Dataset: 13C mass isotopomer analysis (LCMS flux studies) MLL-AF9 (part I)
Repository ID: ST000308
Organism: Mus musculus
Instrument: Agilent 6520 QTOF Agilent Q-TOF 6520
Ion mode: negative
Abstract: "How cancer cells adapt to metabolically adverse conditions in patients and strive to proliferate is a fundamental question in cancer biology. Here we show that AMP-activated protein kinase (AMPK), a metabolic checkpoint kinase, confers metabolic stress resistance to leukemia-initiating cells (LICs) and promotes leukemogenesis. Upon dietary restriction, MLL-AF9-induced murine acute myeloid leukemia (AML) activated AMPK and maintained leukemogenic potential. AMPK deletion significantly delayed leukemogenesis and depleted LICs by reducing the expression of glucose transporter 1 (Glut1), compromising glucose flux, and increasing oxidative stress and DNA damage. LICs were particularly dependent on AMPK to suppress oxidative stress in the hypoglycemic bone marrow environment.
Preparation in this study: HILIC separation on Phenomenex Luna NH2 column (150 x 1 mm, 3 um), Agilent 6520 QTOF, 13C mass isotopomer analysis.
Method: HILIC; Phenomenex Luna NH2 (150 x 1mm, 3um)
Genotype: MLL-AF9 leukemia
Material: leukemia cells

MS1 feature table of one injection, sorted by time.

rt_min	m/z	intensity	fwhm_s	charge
5.11	572.292	3.2e3	49	1
5.11	824.566	3.1e3	84	-
5.11	583.324	2.0e3	46	-
5.11	837.542	1.4e3	25	-
5.11	864.588	1.3e3	15	-
5.13	686.482	1.8e3	7	-
5.14	722.506	4.4e3	50	1
5.14	781.494	2.9e3	46	-
5.14	321.081	1.7e3	17	-
5.16	585.337	3.2e3	41	-
5.16	709.612	1.9e3	24	-
5.16	282.083	1.3e3	13	-
5.16	596.289	1.3e3	45	-
5.18	557.308	1.9e3	43	-
5.18	673.481	1.6e3	85	-
5.19	752.530	3.5e3	47	-
5.19	778.530	3.2e3	52	-
5.19	800.545	2.4e3	6	-
5.19	569.271	1.9e3	26	-
5.19	862.546	1.5e3	66	1
5.19	130.061	1.5e3	23	-
5.19	329.092	1.3e3	64	-
5.21	131.070	3.7e3	56	-
5.21	660.570	2.4e3	21	-
5.21	782.503	1.4e3	46	-
5.21	780.524	1.4e3	29	-
5.23	572.464	2.2e3	50	-
5.23	214.064	1.9e3	21	-
5.23	864.577	1.8e3	7	-
5.24	571.468	2.3e3	39	-
5.24	170.075	1.6e3	33	-
5.24	88.040	1.4e3	46	-
5.26	264.057	5.2e3	29	-
5.26	716.437	2.0e3	7	-
5.26	204.983	1.7e3	24	-
5.26	289.056	1.7e3	10	-
5.26	516.151	1.2e3	28	-
5.28	841.543	3.3e3	41	-
5.28	129.091	1.7e3	24	-
5.29	289.062	1.8e3	19	1
